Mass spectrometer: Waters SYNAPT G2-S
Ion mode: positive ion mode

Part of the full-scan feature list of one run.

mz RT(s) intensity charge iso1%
302.067 72 1.4e3 - -
437.105 72 1.2e3 - -
202.119 72 1.1e3 - -
204.124 72 9.4e2 - -
164.036 72 9.2e2 - -
397.114 72 9.0e2 - -
665.145 72 7.9e2 - -
318.042 72 7.1e2 - -
501.231 72 5.9e2 - -
114.091 72 3.8e2 - -
198.076 73 5.9e3 - -
152.035 73 3.3e3 - -
152.057 73 3.3e3 - -
294.155 73 3.0e3 1 17
156.113 73 2.9e3 - -
147.046 73 2.6e3 - -
137.060 73 2.0e3 - -
228.087 73 1.7e3 - -
483.120 73 1.6e3 - -
114.055 73 1.3e3 - -
346.114 73 1.3e3 - -
170.045 73 1.0e3 - -
329.148 73 6.0e2 - -
176.129 73 5.4e2 - -
593.277 73 3.9e2 - -
265.086 74 7.0e3 1 16
184.108 74 4.2e3 - -
222.079 74 3.1e3 - -
343.161 74 2.7e3 - -
218.102 74 2.3e3 - -
169.050 74 2.3e3 - -
243.080 74 2.0e3 - -
240.086 74 1.9e3 - -
219.080 74 1.9e3 - -
342.081 74 1.5e3 - -
191.082 74 1.4e3 - -
171.077 74 1.2e3 - -
299.134 74 7.8e2 - -
477.741 74 7.3e2 - -
284.125 74 7.1e2 - -
133.032 74 3.6e2 - -
301.139 75 4.4e3 - -
230.114 75 4.0e3 - -
237.123 75 3.5e3 - -
137.046 75 2.2e3 - -
169.061 75 1.3e3 - -
110.060 75 1.2e3 - -
339.119 75 8.6e2 - -
529.225 75 8.2e2 - -
216.087 75 4.6e2 - -
128.071 76 7.9e3 - -
175.087 76 7.1e3 - -
173.092 76 5.7e3 - -
149.071 76 5.4e3 - -
240.036 76 4.8e3 - -
127.087 76 4.6e3 - -
291.084 76 3.2e3 - -
158.060 76 2.8e3 - -
265.154 76 1.9e3 - -
166.097 76 1.8e3 - -
288.203 76 1.2e3 - -
146.027 76 9.1e2 - -
320.145 76 6.9e2 - -
147.093 76 4.4e2 - -
456.208 77 8.1e3 1 18
184.097 77 8.0e3 - -
260.149 77 4.6e3 - -
289.049 77 4.0e3 - -
243.044 77 3.4e3 - -
168.066 77 3.3e3 - -
307.060 77 3.3e3 - -
214.018 77 1.8e3 - -
186.021 77 1.8e3 - -
271.038 77 1.8e3 - -
254.114 77 1.8e3 - -
600.263 77 1.5e3 - -
262.018 77 1.4e3 - -
261.146 77 1.3e3 - -
302.136 77 7.8e2 - -
162.022 78 5.3e3 - -
167.119 78 2.0e3 - -
414.198 78 1.8e3 - -
121.065 78 1.6e3 - -
354.080 78 6.1e2 - -
329.143 78 5.7e2 - -
310.090 78 4.6e2 - -
226.069 79 5.0e3 - -
326.073 79 3.2e3 - -
228.086 79 2.2e3 - -
339.070 79 1.3e3 - -
341.048 79 9.1e2 - -
308.133 79 7.8e2 - -
155.047 79 7.4e2 - -
136.076 80 7.3e3 - -
162.055 80 6.9e3 - -
134.061 80 5.5e3 - -
296.161 80 4.8e3 - -
195.076 80 4.3e3 - -
160.078 80 3.8e3 - -
180.066 80 3.6e3 - -
